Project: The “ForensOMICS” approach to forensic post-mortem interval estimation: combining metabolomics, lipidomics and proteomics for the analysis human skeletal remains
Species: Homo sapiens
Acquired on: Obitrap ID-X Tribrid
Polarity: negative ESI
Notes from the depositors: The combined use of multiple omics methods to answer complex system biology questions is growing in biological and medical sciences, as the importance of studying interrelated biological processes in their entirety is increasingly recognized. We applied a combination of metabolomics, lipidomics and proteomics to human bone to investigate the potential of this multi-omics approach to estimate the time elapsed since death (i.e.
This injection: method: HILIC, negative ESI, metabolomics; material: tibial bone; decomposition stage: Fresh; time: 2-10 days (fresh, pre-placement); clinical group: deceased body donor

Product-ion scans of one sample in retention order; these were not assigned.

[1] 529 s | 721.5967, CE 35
[721.6021,1000]
[97.0659,708]
[616.5042,679]
[384.9380,531]
[323.3938,486]
[312.2471,480]
[173.1259,465]
[256.1525,415]

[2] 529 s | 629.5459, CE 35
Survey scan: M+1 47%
[448.4087,1000]
[304.0511,902]
[204.2000,820]
[262.2520,820]
[304.1863,789]
[599.1788,779]

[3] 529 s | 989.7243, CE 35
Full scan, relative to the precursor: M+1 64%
[281.2470,1000]
[279.2310,397]
[943.7888,257]
[373.1151,136]
[744.1774,129]
[800.7736,122]
[306.0308,122]
[192.0127,111]
[205.2622,107]
[102.9434,76]

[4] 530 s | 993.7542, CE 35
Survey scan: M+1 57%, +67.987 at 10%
[872.5181,1000]
[902.7126,993]
[281.2467,917]
[911.9442,879]
[688.0414,834]
[451.4893,815]
[279.7194,814]
[339.0465,801]
[206.9142,783]
[175.8883,782]

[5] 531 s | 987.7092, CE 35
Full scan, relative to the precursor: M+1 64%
[281.2469,1000]
[279.2315,810]
[941.7812,770]
[865.6523,262]
[923.6981,217]
[953.9125,176]
[451.4392,172]
[322.2051,168]
[367.8355,167]
[333.7895,166]

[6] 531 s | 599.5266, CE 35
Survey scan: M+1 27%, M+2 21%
[463.2725,1000]
[553.3232,524]
[552.7667,251]
[298.9923,213]
[83.0998,207]
[100.9334,197]

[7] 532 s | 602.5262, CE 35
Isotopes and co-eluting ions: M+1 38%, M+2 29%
[76.0325,1000]
[376.9411,955]
[189.0770,899]
[542.2353,826]
[260.8792,800]

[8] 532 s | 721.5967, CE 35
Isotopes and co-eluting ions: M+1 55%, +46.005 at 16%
[721.6017,1000]
[97.0660,717]
[457.3541,343]
[629.5247,248]
[281.2487,219]
[159.0664,188]
[675.5702,161]
[340.6608,130]
[118.9227,129]

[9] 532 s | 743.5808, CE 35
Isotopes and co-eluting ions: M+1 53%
[697.3802,1000]
[565.2867,312]
[310.9648,301]
[661.5102,255]
[272.0813,227]
[174.8937,210]
[127.1151,204]
[160.8820,202]
[158.2059,190]
[109.9213,169]

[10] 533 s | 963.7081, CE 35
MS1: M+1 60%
[281.2469,1000]
[255.2314,634]
[253.2161,496]
[634.9675,223]
[279.2328,222]
[500.5334,221]
[261.8165,213]
[285.9088,213]
[445.3289,210]
[439.4243,206]

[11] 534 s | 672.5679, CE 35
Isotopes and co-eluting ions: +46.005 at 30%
[494.3118,1000]
[230.2696,663]
[641.0571,643]
[505.9215,626]
[467.7145,602]
[599.5093,600]
[105.8627,575]
[261.9008,569]
[142.1582,569]
[149.0039,565]

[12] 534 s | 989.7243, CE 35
[281.2471,1000]
[279.2314,245]
[943.7930,240]
[907.7005,236]
[781.5170,195]
[665.4539,159]
[619.0195,156]
[774.0171,146]
[476.7852,142]
[601.1505,142]

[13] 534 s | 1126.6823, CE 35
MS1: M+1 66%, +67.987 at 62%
[649.0003,1000]
[586.3935,935]
[1104.6720,909]
[841.9966,880]
[167.8113,794]
[133.0925,688]
[131.0788,671]
[133.1585,601]

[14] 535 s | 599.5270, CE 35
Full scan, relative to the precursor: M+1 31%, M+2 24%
[463.2714,1000]
[553.3208,495]
[398.3236,207]
[227.9818,181]

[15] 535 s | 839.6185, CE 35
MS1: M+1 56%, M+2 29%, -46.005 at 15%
[685.0497,1000]
[601.5778,954]
[524.9510,941]
[324.1313,927]
[127.0694,579]

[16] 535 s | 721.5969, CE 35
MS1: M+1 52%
[97.0657,1000]
[721.6002,931]
[457.3574,849]
[616.0504,771]
[587.5363,771]
[657.5621,761]
[143.1292,640]
[93.9103,632]
[106.9765,611]

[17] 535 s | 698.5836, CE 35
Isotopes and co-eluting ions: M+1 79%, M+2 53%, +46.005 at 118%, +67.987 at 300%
[359.3408,1000]
[137.0707,993]
[321.0529,976]
[118.1424,929]
[661.8833,921]
[153.0608,863]
[554.5484,841]
[409.2624,839]
[244.8377,809]
[168.8488,764]

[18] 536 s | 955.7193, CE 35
[909.6444,1000]
[819.5825,327]
[777.5444,292]
[844.7678,138]
[867.9730,133]
[539.9623,125]
[491.3488,114]
[814.0772,108]
[613.0940,101]
[525.1984,101]

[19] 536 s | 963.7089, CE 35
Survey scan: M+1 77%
[255.2317,1000]
[281.2477,474]
[196.9015,294]
[153.0916,224]
[151.1832,210]
[118.1590,170]
[99.8892,140]

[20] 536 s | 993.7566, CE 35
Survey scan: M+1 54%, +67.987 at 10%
[112.9849,1000]
[947.7085,949]
[797.6510,561]
[639.3132,217]
[483.1469,207]
[281.2090,201]
[643.4719,199]
[428.0663,196]
[180.9715,180]
[162.9579,162]

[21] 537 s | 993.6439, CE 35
[112.9849,1000]
[797.6524,889]
[180.9719,280]
[947.7047,262]
[281.2466,193]
[711.9340,144]
[744.6524,128]
[629.6249,128]
[283.2629,124]
[258.7254,124]

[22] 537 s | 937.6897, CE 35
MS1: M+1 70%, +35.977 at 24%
[761.4204,1000]
[893.6220,942]
[643.1243,419]
[393.3036,395]
[692.3843,384]
[531.3176,358]
[503.3026,336]
[270.8122,330]
[160.0985,263]
[105.9300,245]

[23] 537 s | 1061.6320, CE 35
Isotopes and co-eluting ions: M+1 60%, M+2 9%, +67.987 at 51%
[112.9849,1000]
[797.6458,214]
[369.2556,213]
[525.7360,203]
[248.9594,191]
[347.3952,187]
[547.1783,177]
[511.7307,177]
[538.2177,167]
[223.2269,166]

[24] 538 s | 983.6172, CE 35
[797.6518,1000]
[102.9561,463]
[718.5505,249]
[448.8284,243]
[358.0585,230]
[422.4798,218]
[255.2319,218]
[308.9516,205]
[172.2017,189]
[314.9567,187]

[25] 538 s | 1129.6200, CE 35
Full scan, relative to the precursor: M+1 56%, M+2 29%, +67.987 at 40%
[112.9851,1000]
[248.9591,528]
[405.4245,448]
[376.9406,428]
[178.0449,407]
[184.8967,350]
[165.0119,348]
[117.9971,275]
[128.9472,256]

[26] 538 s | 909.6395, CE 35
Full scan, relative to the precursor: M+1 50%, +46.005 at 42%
[96.9594,1000]
[909.6384,784]
[314.6989,295]
[96.9688,290]
[396.7071,289]
[849.4874,280]
[531.0369,260]
[246.2870,227]
[103.9558,149]

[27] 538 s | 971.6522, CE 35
[281.2474,1000]
[158.9777,537]
[130.9828,447]
[907.6981,332]
[865.6265,319]
[889.6909,267]
[925.7092,236]
[675.8242,208]
[279.2315,208]
[572.1175,208]

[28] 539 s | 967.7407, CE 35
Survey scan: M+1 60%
[281.2472,1000]
[255.2318,737]
[209.1173,298]
[112.9850,226]
[661.1071,194]
[458.2654,173]
[358.2437,167]
[170.0591,164]
[105.8475,111]

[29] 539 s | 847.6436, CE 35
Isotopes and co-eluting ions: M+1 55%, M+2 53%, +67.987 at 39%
[797.6509,1000]
[168.0419,117]

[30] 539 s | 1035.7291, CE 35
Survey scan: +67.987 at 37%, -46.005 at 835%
[112.9850,1000]
[811.3172,856]
[622.9750,822]
[270.3204,784]
[490.9760,778]
[733.3090,775]
[185.1615,773]
[307.3684,722]
[226.1192,684]
[209.7955,670]

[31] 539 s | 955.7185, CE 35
[909.6451,1000]
[777.5417,639]
[819.5806,346]
[738.9490,98]
[422.4911,91]
[238.9214,90]
[178.8642,88]
[274.2401,87]
[505.8206,85]
[195.1259,78]

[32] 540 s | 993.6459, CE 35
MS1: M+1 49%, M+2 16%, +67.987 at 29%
[797.6513,1000]
[112.9849,997]
[180.9720,313]
[281.2472,195]
[857.6700,71]
[168.0426,54]
[180.0251,52]
[341.2416,49]
[279.1670,44]
[120.9458,41]

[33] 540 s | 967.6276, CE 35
[112.9849,1000]
[281.2468,983]
[771.6367,683]
[255.2313,459]
[548.7110,223]
[437.7468,214]
[839.6165,212]
[376.8654,204]
[633.3123,204]
[382.7606,202]

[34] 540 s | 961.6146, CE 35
[174.9550,1000]
[146.9603,452]
[839.0301,132]
[894.7833,119]
[210.9857,116]
[334.0449,108]
[366.4076,106]
[106.1363,70]
[107.9428,70]

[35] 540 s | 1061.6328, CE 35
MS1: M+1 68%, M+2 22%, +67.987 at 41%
[112.9849,1000]
[248.9588,333]
[797.6485,260]
[464.0820,184]
[323.8654,178]
[379.6707,171]
[221.1751,171]
[114.1453,100]
[102.1090,98]

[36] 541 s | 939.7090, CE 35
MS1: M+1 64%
[893.6205,1000]
[761.4204,651]
[629.3250,532]
[585.2099,499]
[483.4846,456]
[303.1494,434]
[204.1051,412]
[168.1997,380]
[136.8254,282]
[118.0642,269]

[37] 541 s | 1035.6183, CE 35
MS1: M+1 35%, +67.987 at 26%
[112.9848,1000]
[626.0353,266]
[768.0178,239]
[905.7940,231]
[858.6403,214]
[490.5985,212]
[539.3186,209]
[255.2684,207]
[320.0353,191]
[163.0290,189]

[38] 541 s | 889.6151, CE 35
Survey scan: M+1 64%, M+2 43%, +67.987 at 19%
[771.6364,1000]
[102.9561,585]
[461.3997,221]
[310.1482,204]
[444.9275,198]
[611.2491,190]
[361.3251,181]
[317.1500,170]
[232.8755,161]
[239.7398,158]

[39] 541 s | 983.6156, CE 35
[797.6510,1000]
[102.9561,664]
[255.2311,554]
[495.5116,525]
[859.9905,523]
[351.9041,497]
[254.7381,475]
[247.9068,465]
[844.9072,447]
[556.3903,433]

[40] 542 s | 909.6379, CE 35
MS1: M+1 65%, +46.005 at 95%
[96.9595,1000]
[909.6337,987]
[200.9498,688]
[510.5133,680]
[578.8473,673]
[433.6753,643]
[795.9276,628]
[210.9010,624]
[264.7567,556]
[149.9418,554]

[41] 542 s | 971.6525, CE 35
[281.2467,1000]
[158.9773,756]
[907.6924,509]
[925.7115,466]
[759.5240,436]
[954.8302,419]
[437.5019,353]
[455.2345,305]
[125.0449,290]
[159.8402,288]

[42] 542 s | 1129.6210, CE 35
[112.9850,1000]
[376.0699,942]
[1101.3086,892]
[974.0822,853]
[873.4229,842]
[905.2674,822]
[180.9713,805]
[562.7314,783]
[138.9711,575]

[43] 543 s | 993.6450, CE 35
[112.9849,1000]
[281.2473,732]
[797.6517,614]
[180.9718,163]
[411.9839,156]
[750.2192,145]
[423.4923,135]
[619.6873,135]
[309.2065,125]
[254.0440,99]

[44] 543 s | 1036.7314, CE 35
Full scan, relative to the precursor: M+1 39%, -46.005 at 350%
[112.9849,1000]
[387.1880,291]
[294.3671,274]
[568.2386,259]
[557.8886,250]
[572.1277,223]
[526.8557,215]
[277.3432,204]
[275.8065,196]
[203.9476,186]

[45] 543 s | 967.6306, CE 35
[771.6354,1000]
[112.9849,940]
[281.2467,255]
[255.2314,243]
[180.9720,191]
[209.1172,99]
[681.1507,92]
[353.9158,81]
[168.0418,71]
[847.5261,70]

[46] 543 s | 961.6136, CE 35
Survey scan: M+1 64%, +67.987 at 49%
[174.9550,1000]
[146.9602,487]
[118.9654,80]
[281.2455,41]
[190.7710,41]
[473.8803,41]
[418.3294,40]
[515.6285,37]
[153.1871,35]
[205.8715,35]

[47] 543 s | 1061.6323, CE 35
[112.9848,1000]
[484.8119,346]
[356.9766,288]
[148.9127,273]
[174.7852,271]
[203.7692,268]
[125.0414,217]
[103.9263,157]

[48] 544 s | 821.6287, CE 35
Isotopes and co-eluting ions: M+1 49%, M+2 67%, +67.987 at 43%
[771.6353,1000]
[168.0419,127]

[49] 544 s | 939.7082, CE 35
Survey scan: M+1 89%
[893.6207,1000]
[761.4166,610]
[255.2316,370]
[597.7850,354]
[670.2657,330]
[274.8044,320]
[428.3046,313]
[340.2763,303]
[459.9279,290]
[368.0327,278]

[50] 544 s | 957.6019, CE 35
[911.6482,1000]
[771.6359,587]
[102.9561,451]
[272.2553,442]
[289.1227,386]
[271.1022,371]
[198.9748,367]
[339.8653,366]
[798.7595,355]
[177.8549,348]

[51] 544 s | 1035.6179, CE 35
[112.9848,1000]
[805.7274,199]
[248.9598,185]
[771.6297,161]
[283.9871,154]
[423.4399,153]
[447.3090,148]
[401.3757,141]
[276.2574,137]
[265.1291,136]

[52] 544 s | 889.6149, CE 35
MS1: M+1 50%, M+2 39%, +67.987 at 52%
[771.6355,1000]
[102.9561,572]
[506.8248,273]
[625.8806,259]
[486.5390,236]
[275.9788,208]
[272.1449,204]
[169.0435,178]
[152.8406,171]
[116.0919,152]

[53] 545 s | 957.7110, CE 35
[911.6499,1000]
[771.6372,987]
[102.9561,852]
[779.5402,809]
[821.5820,612]
[937.6732,547]
[913.4526,463]
[354.7395,461]
[246.2411,417]
[301.9464,410]

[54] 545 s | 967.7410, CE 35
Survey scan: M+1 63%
[112.9849,1000]
[771.6357,728]
[281.2473,394]
[255.2313,249]
[180.9716,146]
[155.1069,88]
[209.1168,83]
[306.0627,83]
[168.0422,72]
[205.2560,61]

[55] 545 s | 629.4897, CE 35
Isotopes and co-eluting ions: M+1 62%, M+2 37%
[342.2315,1000]
[382.1183,940]
[323.7692,934]
[518.8275,899]
[483.5467,869]
[311.3575,864]
[285.8309,805]
[120.0187,718]

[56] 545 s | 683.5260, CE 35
[505.3185,1000]
[637.4153,518]
[505.2734,22]

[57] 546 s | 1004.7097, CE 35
[702.9283,1000]
[713.5603,918]
[574.2794,859]
[564.6543,806]
[169.9994,805]
[141.0954,729]
[145.8392,693]
[165.1212,655]
[181.9877,649]
[98.8866,440]

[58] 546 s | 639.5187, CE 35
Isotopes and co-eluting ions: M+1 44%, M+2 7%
[152.0033,1000]
[371.9017,982]
[292.7679,867]
[569.5053,801]
[103.8877,800]
[449.4449,792]
[83.0442,785]

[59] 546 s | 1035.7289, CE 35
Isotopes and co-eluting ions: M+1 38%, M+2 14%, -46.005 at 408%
[112.9848,1000]
[584.3620,427]
[680.9243,383]
[454.2345,367]
[156.0073,304]
[162.8816,263]
[130.0891,238]

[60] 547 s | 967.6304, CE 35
[281.2473,1000]
[255.2316,955]
[112.9849,916]
[771.6391,531]
[209.1169,296]
[213.7643,262]
[839.6292,251]
[286.9627,228]
[327.2180,227]
[255.7967,214]

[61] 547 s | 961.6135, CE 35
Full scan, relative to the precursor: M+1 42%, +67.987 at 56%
[174.9552,1000]
[146.9603,651]
[182.0882,196]
[279.2318,181]
[234.9871,170]
[101.0450,106]

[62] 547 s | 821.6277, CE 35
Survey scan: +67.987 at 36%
[771.6360,1000]
[168.0421,117]
[420.8442,59]
[681.0018,54]
[250.2350,52]
[434.6657,51]
[291.1734,49]
[144.1106,43]
[110.0513,34]

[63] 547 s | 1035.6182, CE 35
[112.9849,1000]
[644.6458,346]
[270.3257,326]
[289.1018,295]
[148.8600,256]
[147.9209,242]

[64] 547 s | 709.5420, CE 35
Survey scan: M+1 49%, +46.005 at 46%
[112.9857,1000]
[281.2486,734]
[96.9797,488]
[116.0369,486]
[674.2225,483]
[297.9427,467]
[209.8405,448]
[101.9479,447]

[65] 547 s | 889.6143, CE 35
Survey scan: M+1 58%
[756.6237,1000]
[389.3494,930]
[343.9460,865]
[121.8437,844]
[771.6382,837]
[537.2135,814]
[194.0099,759]
[273.7745,719]

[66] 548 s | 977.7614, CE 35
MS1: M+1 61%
[281.2472,1000]
[712.7618,449]
[331.1201,449]
[727.6904,432]
[274.2463,406]
[183.7829,397]
[158.8529,335]
[155.0153,319]
[152.0583,308]
[158.8420,297]

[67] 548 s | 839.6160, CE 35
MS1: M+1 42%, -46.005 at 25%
[793.6404,1000]
[125.0964,526]
[786.5705,353]
[571.5310,342]
[336.6751,307]
[199.1745,299]
[445.8090,299]
[259.0001,293]
[137.8248,258]
[112.9102,248]

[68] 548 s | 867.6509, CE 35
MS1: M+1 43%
[821.5829,1000]
[287.1381,118]
[318.3035,109]
[242.2788,104]
[704.1848,102]
[251.8579,98]
[165.0263,87]
[152.9726,74]
[99.9989,72]
[120.9359,65]

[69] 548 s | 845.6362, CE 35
[799.6461,1000]
[595.6696,548]
[247.9653,432]
[627.0692,431]
[454.1088,421]
[250.1394,414]
[257.7469,413]
[147.1507,378]
[132.1130,337]
[211.2233,325]

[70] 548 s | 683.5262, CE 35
[505.3180,1000]
[637.4142,471]
[505.3616,28]
[391.2319,22]
[475.2708,21]

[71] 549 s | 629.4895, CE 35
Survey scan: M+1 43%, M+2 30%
[407.9305,1000]
[586.6416,986]
[534.4380,962]
[108.0451,961]
[600.0298,801]

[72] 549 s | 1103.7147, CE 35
[1057.8658,1000]
[530.4792,468]
[112.9850,463]
[1059.5278,459]
[497.4662,435]
[114.0833,282]
[111.8489,277]
[113.1119,272]

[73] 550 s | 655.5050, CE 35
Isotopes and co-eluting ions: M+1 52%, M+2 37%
[448.0830,1000]
[468.8044,996]
[241.0452,921]
[281.1838,915]
[282.8519,902]

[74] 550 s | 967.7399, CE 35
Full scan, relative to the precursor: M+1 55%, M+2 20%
[255.2316,1000]
[281.2468,960]
[155.1071,218]
[209.1171,217]
[112.9847,140]
[532.3387,122]
[505.8223,120]
[774.8018,119]
[655.4573,118]
[197.9726,108]

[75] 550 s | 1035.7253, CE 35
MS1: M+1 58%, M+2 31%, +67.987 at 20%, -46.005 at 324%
[627.9589,1000]
[792.9711,964]
[714.8473,960]
[112.9852,921]
[381.9955,916]
[356.3870,915]
[734.6235,908]
[333.9062,866]
[215.1915,751]
[184.1890,738]

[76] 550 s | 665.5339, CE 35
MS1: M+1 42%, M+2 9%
[173.4018,1000]
[173.4114,839]
[431.2365,203]
[90.2364,188]
[354.4297,154]

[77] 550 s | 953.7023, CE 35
[897.5878,1000]
[914.2595,971]
[581.9748,890]
[438.8019,889]
[568.6973,874]
[166.9011,863]
[438.6871,863]
[250.1113,858]
[240.0467,844]
[401.4623,795]

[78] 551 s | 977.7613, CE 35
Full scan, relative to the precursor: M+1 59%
[281.2465,1000]
[818.5031,688]
[754.1652,607]
[690.6580,575]
[485.5107,519]
[194.1416,477]
[289.2749,470]
[225.1785,468]
[159.7976,430]
[136.9606,420]

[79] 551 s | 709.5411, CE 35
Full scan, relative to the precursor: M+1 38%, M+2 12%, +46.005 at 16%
[281.2480,1000]
[112.9854,965]
[280.0072,644]
[345.2862,573]
[503.8743,555]
[243.9914,544]
[329.1593,492]
[534.8399,491]
[212.1141,485]
[138.8611,480]

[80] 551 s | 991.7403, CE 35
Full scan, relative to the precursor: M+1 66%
[281.2470,1000]
[927.7249,272]
[289.1796,160]
[909.7078,137]
[677.3757,133]
[438.9395,133]
[282.2490,125]
[616.7952,122]
[862.0531,119]
[456.5309,116]

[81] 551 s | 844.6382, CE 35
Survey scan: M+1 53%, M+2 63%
[785.6514,1000]
[441.5191,341]
[203.1239,287]
[180.9472,284]
[193.0007,273]
[196.1572,257]
[138.0651,235]

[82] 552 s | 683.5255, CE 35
[505.3183,1000]
[637.4151,380]
[523.3293,23]

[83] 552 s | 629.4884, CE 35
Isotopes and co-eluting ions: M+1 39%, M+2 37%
[482.5721,1000]
[348.9362,858]
[459.9997,840]
[226.7836,818]
[213.1103,795]

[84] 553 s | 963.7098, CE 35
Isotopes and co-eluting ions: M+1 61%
[281.2473,1000]
[255.2317,844]
[841.6552,296]
[830.2038,226]
[813.6510,211]
[276.1716,201]
[478.8979,180]
[226.9540,160]
[122.1168,126]
[116.0113,123]

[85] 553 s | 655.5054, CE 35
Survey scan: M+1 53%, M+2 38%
[105.8661,1000]
[325.1832,730]
[454.9878,724]
[264.2711,698]
[329.3636,656]
[421.1154,584]

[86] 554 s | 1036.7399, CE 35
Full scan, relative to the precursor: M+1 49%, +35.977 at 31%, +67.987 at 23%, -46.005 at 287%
[990.7416,1000]
[112.9849,228]
[946.3021,195]
[848.8456,185]
[894.8450,160]
[516.2599,157]
[1001.5953,156]
[429.2185,150]
[384.2383,149]
[592.8540,143]

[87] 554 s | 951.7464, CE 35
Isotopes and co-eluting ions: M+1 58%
[281.2461,1000]
[255.2314,861]
[251.9184,697]
[580.9053,678]
[278.9262,635]
[235.9903,619]
[321.7668,613]
[169.9366,606]
[257.3006,561]
[174.1763,522]

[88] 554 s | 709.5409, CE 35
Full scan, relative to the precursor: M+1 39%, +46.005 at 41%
[112.9855,1000]
[281.2489,722]
[506.8065,507]
[524.1079,507]
[369.6652,492]
[102.9549,481]
[225.7498,481]
[199.7666,477]
[152.8291,475]
[158.8585,439]

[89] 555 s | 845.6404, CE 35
[785.6506,1000]
[168.0419,70]
[602.0112,25]
[280.8845,24]
[799.5120,24]
[743.5131,22]
[705.4416,22]
[177.0580,21]

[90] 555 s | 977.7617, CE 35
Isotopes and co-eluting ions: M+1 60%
[281.2475,1000]
[348.9691,475]
[595.5473,443]
[346.7577,431]
[370.8234,426]
[251.8131,399]
[211.7571,385]
[164.8885,362]
[136.1372,355]
[170.9822,353]

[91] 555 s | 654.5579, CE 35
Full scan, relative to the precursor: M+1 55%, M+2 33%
[654.5612,1000]
[278.1265,446]
[567.0459,414]
[403.7173,394]
[162.1788,380]
[150.1287,378]
[92.1269,338]

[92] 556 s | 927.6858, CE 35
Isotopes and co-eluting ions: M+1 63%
[799.6625,1000]
[112.9850,834]
[199.0588,461]
[594.7676,445]
[833.1365,408]
[710.4890,401]
[709.7628,380]
[456.4788,369]
[585.5023,364]
[773.8774,364]

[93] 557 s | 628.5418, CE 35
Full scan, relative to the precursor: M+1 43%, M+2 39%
[173.4101,1000]
[173.4009,499]
[628.5432,428]
[291.5933,154]
[114.2641,139]
[95.6636,134]
[147.9180,132]

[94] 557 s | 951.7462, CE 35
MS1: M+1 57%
[281.2464,1000]
[575.3309,935]
[536.8993,868]
[228.8939,847]
[395.1573,829]
[216.8580,812]
[158.1650,689]
[141.0353,655]
[138.1280,601]

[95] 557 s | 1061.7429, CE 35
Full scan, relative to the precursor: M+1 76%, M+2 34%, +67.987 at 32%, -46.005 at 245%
[112.9850,1000]
[1015.8198,578]
[993.8730,560]
[508.1266,537]
[220.1105,530]
[757.3416,521]
[777.9039,510]
[275.0337,438]
[288.0219,416]
[148.1681,358]

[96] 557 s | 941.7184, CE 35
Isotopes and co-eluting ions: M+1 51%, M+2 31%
[712.4622,1000]
[309.2872,913]
[266.8945,824]
[184.0223,726]
[116.1025,551]
[104.1341,495]
[102.9049,468]

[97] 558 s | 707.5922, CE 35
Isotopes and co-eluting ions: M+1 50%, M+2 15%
[112.9857,1000]
[218.7437,220]
[159.1086,215]
[376.8466,211]
[492.4298,209]
[586.8453,201]
[560.1876,194]
[300.9131,191]
[116.1426,185]
[529.7309,184]

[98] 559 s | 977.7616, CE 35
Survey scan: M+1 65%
[281.2469,1000]
[586.8093,364]
[963.4193,356]
[785.1566,316]
[840.2680,314]
[459.8649,314]
[504.0313,305]
[220.9198,282]
[350.8673,277]
[157.8485,247]

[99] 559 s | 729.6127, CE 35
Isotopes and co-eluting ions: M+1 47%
[644.6046,1000]
[84.0089,654]
[283.9497,591]
[519.4869,506]
[369.8668,505]
[621.8497,489]

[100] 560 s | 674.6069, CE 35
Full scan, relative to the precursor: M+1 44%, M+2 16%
[601.4879,1000]
[398.2938,912]
[159.8219,902]
[319.0445,896]
[143.8799,860]
[481.2872,860]
[97.8550,822]
[82.9070,819]
[152.8217,813]
[154.8106,756]

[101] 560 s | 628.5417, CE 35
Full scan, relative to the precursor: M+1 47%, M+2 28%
[628.5410,1000]
[224.9830,466]
[365.3682,456]
[241.8574,454]
[255.9574,435]
[131.1568,430]
[541.4108,426]
[125.1255,391]

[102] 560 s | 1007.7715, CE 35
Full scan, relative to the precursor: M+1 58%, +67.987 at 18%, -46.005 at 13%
[281.2471,1000]
[943.7809,400]
[894.2335,351]
[857.2260,332]
[546.2770,316]
[489.2798,315]
[853.3168,299]
[343.3991,298]
[318.8142,280]
[512.3523,279]

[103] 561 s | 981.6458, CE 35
[112.9849,1000]
[785.6513,951]
[935.6650,461]
[281.2465,370]
[180.9720,264]
[255.2319,238]
[249.8054,209]
[961.1759,203]
[196.0345,197]
[257.8221,189]

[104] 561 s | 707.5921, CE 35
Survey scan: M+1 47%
[112.9856,1000]
[223.0217,291]
[409.6848,288]
[532.9010,271]
[565.7156,271]
[171.9044,267]
[86.0914,264]
[152.1684,264]
[89.9930,264]
[200.1967,246]

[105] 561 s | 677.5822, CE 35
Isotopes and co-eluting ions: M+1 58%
[639.2937,1000]
[463.2361,877]
[520.9135,774]
[218.0934,737]
[167.1004,732]
[336.6958,732]
[175.8684,728]
[167.0172,697]

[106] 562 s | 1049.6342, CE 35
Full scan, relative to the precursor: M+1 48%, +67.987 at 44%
[112.9850,1000]
[610.3071,446]
[1046.8616,429]
[308.7301,421]
[225.7404,400]
[196.1420,385]
[177.1182,373]
[223.9639,368]
[170.1667,356]
[133.9327,328]

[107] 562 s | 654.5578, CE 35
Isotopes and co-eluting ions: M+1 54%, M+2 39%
[654.5580,1000]
[560.0907,213]
[258.0959,178]
[84.0170,175]
[183.7982,170]
[650.1230,168]
[103.8467,166]
[138.1768,162]

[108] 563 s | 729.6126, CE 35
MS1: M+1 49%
[644.6007,1000]
[84.0089,633]
[499.2188,578]
[285.7994,554]
[313.3896,548]
[378.7263,503]
[487.9720,481]

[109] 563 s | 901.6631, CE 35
[434.1148,1000]
[401.2694,1000]
[375.9806,876]
[315.0301,873]
[705.6121,866]
[238.1345,846]
[345.6583,846]
[197.7662,812]
[300.9221,784]
[128.0115,605]

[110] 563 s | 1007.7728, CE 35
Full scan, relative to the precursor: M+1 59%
[281.2465,1000]
[741.3487,704]
[578.1503,682]
[446.8484,669]
[309.7154,609]
[316.6619,604]
[303.2651,599]
[349.0110,595]
[194.1772,573]

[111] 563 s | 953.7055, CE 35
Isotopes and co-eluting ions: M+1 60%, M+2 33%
[908.6435,1000]
[776.5469,201]
[764.0546,50]
[235.9685,40]
[178.0714,39]
[119.9398,31]
[117.8887,29]
[111.0391,27]

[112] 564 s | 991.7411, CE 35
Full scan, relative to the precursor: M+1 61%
[281.2470,1000]
[827.6331,154]
[735.1218,118]
[179.1067,104]
[269.8518,104]
[909.7148,103]
[618.8497,102]
[837.5162,100]
[758.0594,99]
[298.9496,99]

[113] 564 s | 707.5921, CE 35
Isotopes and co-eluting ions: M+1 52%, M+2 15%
[678.7681,1000]
[452.0106,961]
[83.8862,728]
[377.7040,717]

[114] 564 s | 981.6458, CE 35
[112.9849,1000]
[785.6508,930]
[935.6659,520]
[281.2463,340]
[305.3553,294]
[571.2467,282]
[448.2351,275]
[507.2842,273]
[312.7622,267]
[342.1750,255]

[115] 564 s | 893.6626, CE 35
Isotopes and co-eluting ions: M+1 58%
[325.8608,1000]
[242.2281,974]
[426.9168,955]
[671.5468,938]
[306.1602,902]
[489.2603,882]
[877.9240,866]
[276.7660,856]
[247.1257,839]
[128.1154,583]

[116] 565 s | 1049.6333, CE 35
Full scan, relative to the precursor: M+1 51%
[490.3373,1000]
[884.9059,944]
[501.8302,924]
[283.9326,896]
[112.9847,889]
[824.5028,861]
[831.8753,838]
[411.9914,763]
[367.2755,737]
[338.0864,719]

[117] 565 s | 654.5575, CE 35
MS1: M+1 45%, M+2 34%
[173.4049,1000]
[173.4140,159]
[104.3369,54]
[518.7626,53]
[143.6977,49]
[125.8153,49]
[115.7593,48]
[128.2599,48]
[298.4844,47]
[192.9131,47]

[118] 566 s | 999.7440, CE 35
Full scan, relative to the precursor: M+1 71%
[281.2475,1000]
[821.5827,613]
[935.7265,578]
[395.0794,537]
[322.7271,476]
[361.4285,438]
[126.0724,291]
[101.8855,280]
[106.0153,256]
